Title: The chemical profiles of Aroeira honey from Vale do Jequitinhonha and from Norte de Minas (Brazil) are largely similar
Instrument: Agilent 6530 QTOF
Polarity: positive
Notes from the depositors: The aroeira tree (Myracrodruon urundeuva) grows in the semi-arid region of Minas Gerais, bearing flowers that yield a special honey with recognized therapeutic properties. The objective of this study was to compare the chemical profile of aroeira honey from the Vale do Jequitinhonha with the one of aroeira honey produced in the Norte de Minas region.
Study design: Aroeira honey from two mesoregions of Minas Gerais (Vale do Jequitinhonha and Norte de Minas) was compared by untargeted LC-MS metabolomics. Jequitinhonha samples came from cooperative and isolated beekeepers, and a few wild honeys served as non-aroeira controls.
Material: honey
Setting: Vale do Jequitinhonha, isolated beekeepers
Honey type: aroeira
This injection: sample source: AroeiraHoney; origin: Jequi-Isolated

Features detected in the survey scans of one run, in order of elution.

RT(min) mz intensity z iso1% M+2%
9.79 217.109 1.3e3 - - -
9.79 249.110 1.2e3 - - -
9.79 315.148 1.2e3 - - -
9.79 352.160 1.2e3 - - -
9.79 152.983 1.1e3 - - -
9.80 110.975 3.2e3 - - -
9.80 109.075 1.3e3 - - -
9.80 307.045 1.2e3 - - -
9.80 212.117 1.1e3 - - -
9.80 299.138 1.1e3 - - -
9.81 415.255 2.3e3 - - -
9.81 167.068 2.0e3 - - -
9.81 432.281 2.0e3 - - -
9.81 239.083 1.7e3 - - -
9.82 293.101 4.8e3 1 26 -
9.82 225.104 3.1e3 - - -
9.82 145.049 1.8e3 - - -
9.82 360.166 1.4e3 - - -
9.82 307.050 1.4e3 - - -
9.82 128.106 1.4e3 - - -
9.82 433.142 1.3e3 - - -
9.82 197.106 1.3e3 - - -
9.82 136.111 1.3e3 - - -
9.82 447.178 1.1e3 - - -
9.83 213.102 3.7e3 1 23 -
9.83 381.143 2.7e3 - - -
9.83 333.150 2.0e3 - - -
9.83 283.165 1.3e3 - - -
9.83 207.032 1.2e3 - - -
9.83 126.948 1.1e3 - - -
9.84 381.117 4.7e3 - - -
9.84 324.135 4.6e3 1 37 -
9.84 127.039 2.6e3 - - -
9.84 261.128 1.6e3 - - -
9.84 141.958 1.4e3 - - -
9.84 123.080 1.1e3 - - -
9.85 229.097 4.4e3 - - -
9.85 413.078 1.3e3 - - -
9.85 120.953 1.2e3 - - -
9.85 493.191 1.5e3 - - -
9.85 181.121 1.5e3 - - -
9.85 138.963 1.4e3 - - -
9.85 265.022 1.3e3 - - -
9.85 183.093 1.2e3 - - -
9.86 151.109 1.4e3 - - -
9.86 170.995 1.2e3 - - -
9.86 272.094 1.2e3 - - -
9.87 227.118 4.6e3 - - -
9.87 307.107 1.3e3 - - -
9.87 353.115 1.2e3 - - -
9.88 357.150 2.4e3 - - -
9.88 336.110 2.0e3 - - -
9.88 199.124 1.6e3 - - -
9.88 244.940 1.6e3 - - -
9.89 434.171 1.7e3 - - -
9.89 315.155 1.4e3 - - -
9.89 374.149 1.3e3 - - -
9.90 241.132 2.9e3 - - -
9.90 158.096 2.3e3 - - -
9.90 347.120 2.1e3 - - -
9.90 451.215 2.0e3 - - -
9.90 271.085 1.9e3 - - -
9.90 514.161 1.5e3 - - -
9.90 204.139 1.4e3 - - -
9.90 144.101 1.1e3 - - -
9.91 285.159 2.0e3 - - -
9.91 250.140 1.4e3 - - -
9.91 344.147 1.2e3 - - -
9.92 533.220 1.6e3 - - -
9.92 233.136 1.2e3 - - -
9.92 245.097 1.2e3 - - -
9.93 265.073 2.0e3 - - -
9.93 172.039 1.9e3 - - -
9.93 265.097 1.5e3 - - -
9.93 119.086 1.5e3 - - -
9.93 309.125 1.4e3 - - -
9.93 125.096 1.4e3 - - -
9.93 289.122 1.2e3 - - -
9.93 213.109 1.2e3 - - -
9.93 135.115 1.1e3 - - -
9.94 167.106 2.3e3 - - -
9.94 163.109 1.9e3 - - -
9.94 145.101 1.6e3 - - -
9.94 311.139 1.5e3 - - -
9.94 135.080 1.4e3 - - -
9.94 247.064 1.4e3 - - -
9.94 153.053 1.3e3 - - -
9.94 165.090 1.2e3 - - -
9.94 107.049 1.1e3 - - -
9.95 191.107 5.3e3 1 13 -
9.95 136.930 5.0e3 - - -
9.95 135.043 4.9e3 - - -
9.95 307.113 1.7e3 - - -
9.95 261.124 1.6e3 - - -
9.95 170.117 1.2e3 - - -
9.95 323.112 1.2e3 - - -
9.95 141.957 1.1e3 - - -
9.95 151.074 1.1e3 - - -
9.96 304.175 3.7e3 - - -
9.96 142.122 2.3e3 - - -
9.96 376.164 2.1e3 - - -
9.96 163.112 1.7e3 - - -
9.96 375.117 1.7e3 - - -
9.96 251.087 1.3e3 - - -
9.96 211.087 1.3e3 - - -
9.96 153.089 1.2e3 - - -
9.96 183.095 1.1e3 - - -
9.97 100.931 1.8e3 - - -
9.97 297.096 1.6e3 - - -
9.97 352.211 1.4e3 - - -
9.97 262.107 1.2e3 - - -
9.98 240.942 2.8e3 - - -
9.98 116.068 1.1e3 - - -
9.98 441.297 1.1e3 - - -
9.98 111.088 1.1e3 - - -
9.99 315.134 4.9e3 - - -
9.99 267.113 4.1e3 - - -
9.99 348.110 2.4e3 - - -
10.00 304.117 1.4e3 - - -
10.00 186.149 1.3e3 - - -
10.00 261.127 1.2e3 - - -
10.00 116.107 1.2e3 - - -
10.01 384.155 2.4e3 - - -
10.01 391.158 1.4e3 - - -
10.01 194.117 1.1e3 - - -
10.01 118.918 3.1e3 - - -
10.01 158.095 2.9e3 - - -
10.01 266.137 2.3e3 - - -
10.01 160.074 2.1e3 - - -
10.01 165.054 1.6e3 - - -
10.01 308.110 1.5e3 - - -
10.02 106.065 5.4e3 - - -
10.02 330.133 2.9e3 - - -
10.02 297.238 2.9e3 - - -
10.02 121.028 2.5e3 - - -
10.02 149.061 1.8e3 - - -
10.02 310.127 1.5e3 - - -
10.03 109.100 4.0e3 - - -
10.03 309.122 3.5e3 - - -
10.03 220.132 2.9e3 - - -
10.03 215.126 1.4e3 - - -
10.03 399.151 1.4e3 - - -
10.03 279.160 1.3e3 - - -
10.04 146.059 2.5e3 - - -
10.04 267.061 2.1e3 - - -
10.04 358.154 1.2e3 - - -
10.05 302.144 4.7e3 - - -
10.05 323.109 2.8e3 - - -
10.05 161.059 1.9e3 - - -
10.05 244.943 1.9e3 - - -
10.05 304.115 1.4e3 - - -
10.05 289.162 1.3e3 - - -
10.05 132.079 1.2e3 - - -
10.05 325.270 1.1e3 - - -
10.06 308.145 2.4e3 - - -
10.06 230.078 2.0e3 - - -
10.06 201.123 1.7e3 - - -
10.06 391.284 2.6e3 - - -
10.06 262.110 1.3e3 - - -
10.07 155.032 5.4e3 - - -
10.07 211.092 2.5e3 - - -
10.07 363.198 2.4e3 - - -
10.07 329.170 2.1e3 - - -
10.07 261.054 1.8e3 - - -
10.07 353.151 1.6e3 - - -
10.07 387.159 1.6e3 - - -
10.07 245.077 1.4e3 - - -
10.07 253.096 1.4e3 - - -
10.07 133.101 1.3e3 - - -
10.07 353.302 1.3e3 - - -
10.07 123.044 1.2e3 - - -
10.07 373.037 1.1e3 - - -
10.08 151.074 2.3e3 - - -
10.08 123.116 1.9e3 - - -
10.08 147.044 1.8e3 - - -
10.08 119.048 1.8e3 - - -
10.08 100.933 1.5e3 - - -
10.08 126.967 1.3e3 - - -
10.09 233.077 1.8e3 - - -
10.09 307.050 1.5e3 - - -
10.09 447.175 1.5e3 - - -
10.09 387.154 1.4e3 - - -
10.09 192.040 1.3e3 - - -
10.09 292.153 1.3e3 - - -
10.09 259.150 1.2e3 - - -
10.09 943.993 1.1e3 - - -
10.09 169.121 1.1e3 - - -
10.10 367.128 4.9e3 1 26 -
10.10 127.038 4.4e3 - - -
10.10 145.049 1.8e3 - - -
10.10 127.072 1.6e3 - - -
10.10 150.126 1.6e3 - - -
10.10 247.026 1.2e3 - - -
10.10 277.032 1.2e3 - - -
10.10 369.148 1.1e3 - - -
10.10 134.063 1.1e3 - - -
10.11 151.111 2.6e3 - - -
10.11 413.071 1.9e3 - - -
10.11 457.208 1.8e3 - - -
10.11 333.151 1.8e3 - - -
10.12 194.080 4.0e3 1 23 -
10.12 132.043 3.9e3 - - -
10.12 312.117 2.4e3 - - -
10.12 423.087 2.2e3 - - -
10.12 357.150 2.0e3 - - -
10.12 136.075 2.0e3 - - -
10.12 362.194 2.0e3 - - -
10.12 414.267 1.9e3 - - -
10.12 231.076 1.8e3 - - -
10.12 109.027 1.7e3 - - -
10.12 107.049 1.5e3 - - -
10.12 159.080 1.1e3 - - -
10.12 206.080 3.2e3 - - -
10.12 383.098 2.9e3 - - -
10.12 343.130 2.4e3 - - -
10.12 133.061 2.3e3 - - -
10.12 360.161 1.8e3 - - -
10.12 549.214 1.7e3 - - -
10.12 277.037 1.5e3 - - -
10.12 176.071 1.5e3 - - -
10.12 111.088 1.2e3 - - -
10.13 300.122 4.3e3 - - -
10.13 150.090 3.6e3 - - -
10.13 254.117 3.5e3 - - -
10.13 148.075 3.2e3 - - -
10.13 197.071 1.5e3 - - -
10.13 265.023 1.5e3 - - -
10.14 314.127 2.9e3 - - -
10.14 368.080 1.5e3 - - -
10.14 207.097 1.4e3 - - -
10.14 232.028 1.3e3 - - -
10.15 333.185 2.6e3 - - -
10.15 103.053 2.2e3 - - -
10.16 476.306 2.2e3 - - -
10.16 459.278 2.2e3 1 34 -
10.16 343.136 2.1e3 - - -
10.16 324.109 1.5e3 - - -
10.16 388.131 1.2e3 - - -
10.16 425.169 1.2e3 - - -
10.17 335.097 1.7e3 - - -
10.17 251.124 1.4e3 - - -
10.17 257.130 1.3e3 - - -
10.17 376.159 1.2e3 - - -
10.17 305.157 1.1e3 - - -
10.17 315.152 1.7e3 - - -
10.17 167.034 1.1e3 - - -
10.18 180.101 4.3e3 - - -
10.18 162.090 3.0e3 - - -
10.18 227.109 2.6e3 - - -
10.18 200.106 2.3e3 - - -
10.18 167.065 1.5e3 - - -
10.18 211.124 1.4e3 - - -
10.18 307.107 1.2e3 - - -
10.18 279.156 1.1e3 - - -
10.18 441.296 1.1e3 - - -
10.19 455.180 5.1e3 - - -
10.19 303.142 1.4e3 - - -
10.20 309.159 4.6e3 - - -
10.20 211.027 3.5e3 - - -
10.20 109.066 2.7e3 - - -
10.20 134.059 2.6e3 - - -
10.20 195.053 1.9e3 - - -
10.20 112.954 1.8e3 - - -
10.20 159.009 1.1e3 - - -
10.20 433.137 1.1e3 - - -
10.21 209.153 1.8e3 - - -
10.21 167.059 1.4e3 - - -
10.22 381.144 2.9e3 - - -
10.22 213.071 2.2e3 - - -
10.22 249.145 1.6e3 - - -
10.22 387.143 1.3e3 - - -
10.22 353.153 1.3e3 - - -
10.22 259.153 1.1e3 - - -
10.22 414.166 1.1e3 - - -
10.23 335.101 2.3e3 - - -
10.23 211.086 2.1e3 - - -
10.23 274.106 1.8e3 - - -
10.23 495.238 1.8e3 - - -
10.23 279.159 1.3e3 - - -
10.23 517.223 1.3e3 - - -
10.24 241.098 2.5e3 - - -
10.24 441.800 1.5e3 - - -
10.24 153.090 1.1e3 - - -
10.25 181.085 1.8e3 - - -
10.25 323.110 1.6e3 - - -
10.25 363.111 1.1e3 - - -
10.26 262.107 1.7e3 - - -
10.26 270.130 1.5e3 - - -
10.26 463.171 1.4e3 - - -
10.26 126.946 1.2e3 - - -
10.26 211.130 1.1e3 - - -
10.28 201.122 1.2e3 - - -
10.28 167.033 1.2e3 - - -
10.28 297.097 2.3e3 - - -
10.28 160.073 2.2e3 - - -
10.28 149.059 1.5e3 - - -
10.28 375.118 1.4e3 - - -
10.29 475.207 3.3e3 1 31 -
10.29 147.116 2.4e3 - - -
10.29 135.117 2.0e3 - - -
10.29 369.144 1.9e3 - - -
10.29 151.073 1.4e3 - - -
10.29 165.054 1.3e3 - - -
10.29 134.892 1.3e3 - - -
10.30 309.102 3.4e3 - - -
10.30 349.099 3.0e3 1 26 -
10.30 439.184 2.9e3 1 41 -
10.30 123.096 2.9e3 - - -
10.30 161.130 2.4e3 - - -
10.30 135.080 1.3e3 - - -
10.31 189.126 4.8e3 1 21 -
10.31 165.126 3.0e3 - - -
10.31 120.082 1.7e3 - - -
10.31 293.123 1.3e3 - - -
10.31 133.100 1.3e3 - - -
10.31 399.220 1.2e3 - - -
10.31 167.105 1.2e3 - - -
10.32 308.112 2.1e3 - - -
10.32 185.106 1.7e3 - - -
10.32 152.903 1.3e3 - - -
10.32 330.125 1.3e3 - - -
10.33 356.110 3.0e3 - - -
10.33 158.152 1.7e3 - - -
10.33 127.071 1.3e3 - - -
10.33 258.109 1.2e3 - - -
10.33 367.060 1.7e3 - - -
10.33 416.248 1.6e3 - - -
10.33 382.146 1.3e3 - - -
10.34 118.917 2.7e3 - - -
10.34 288.121 2.1e3 - - -
10.34 270.110 2.0e3 - - -
10.34 163.116 1.1e3 - - -
10.35 367.128 4.1e3 1 36 -
10.35 349.133 1.5e3 - - -
10.35 133.065 1.3e3 - - -
10.35 216.122 1.3e3 - - -
10.36 109.071 1.4e3 - - -
10.36 181.054 1.3e3 - - -
10.36 305.152 1.1e3 - - -
10.37 361.138 2.1e3 - - -
10.37 155.069 1.2e3 - - -
10.37 309.120 1.1e3 - - -
10.38 359.165 1.1e3 - - -
10.39 315.135 5.4e3 1 25 -
10.39 241.103 3.1e3 - - -
10.39 137.095 2.5e3 - - -
10.39 265.021 1.4e3 - - -
10.39 273.126 1.2e3 - - -
10.39 325.118 1.2e3 - - -
10.39 165.089 1.4e3 - - -
10.39 303.141 1.2e3 - - -
10.40 201.122 1.4e3 - - -
10.40 150.123 1.4e3 - - -
10.41 120.080 4.8e3 - - -
10.41 119.084 3.8e3 - - -
10.41 147.115 1.5e3 - - -
10.42 189.126 3.9e3 - - -
10.42 165.126 2.5e3 - - -
10.42 309.101 2.5e3 - - -
10.42 144.080 2.2e3 - - -
10.42 135.115 1.7e3 - - -
10.42 289.123 1.2e3 - - -
10.42 252.154 1.2e3 - - -
10.43 121.099 4.7e3 - - -
10.43 207.098 4.3e3 1 22 -
10.43 284.220 4.1e3 - - -
10.43 161.131 1.9e3 - - -
10.43 329.169 1.6e3 - - -
10.43 110.069 1.2e3 - - -
10.44 249.108 2.3e3 - - -
10.44 391.285 1.6e3 - - -
10.44 257.135 1.4e3 - - -
10.44 317.120 1.4e3 - - -
10.44 163.112 1.2e3 - - -
10.44 150.097 1.1e3 - - -
10.44 139.005 1.1e3 - - -
10.44 335.097 1.9e3 - - -
10.44 227.120 1.6e3 - - -
10.44 353.111 1.4e3 - - -
10.44 321.095 1.2e3 - - -
10.45 520.332 2.2e3 - - -
10.45 351.168 1.8e3 - - -
10.45 131.083 1.4e3 - - -
10.45 503.305 1.2e3 - - -
10.45 145.099 1.2e3 - - -
10.45 285.222 1.2e3 - - -
10.46 195.032 3.2e3 - - -
10.46 371.155 2.7e3 1 35 -
10.46 185.070 2.3e3 - - -
10.46 229.015 1.8e3 - - -
10.46 317.117 1.6e3 - - -
10.46 225.146 1.2e3 - - -
10.47 347.120 2.9e3 - - -
10.47 387.133 2.3e3 - - -
10.47 139.072 1.7e3 - - -
10.47 211.003 1.6e3 - - -
10.47 303.120 1.5e3 - - -
10.47 373.145 1.4e3 - - -
10.47 707.228 1.3e3 - - -
10.47 235.024 1.1e3 - - -
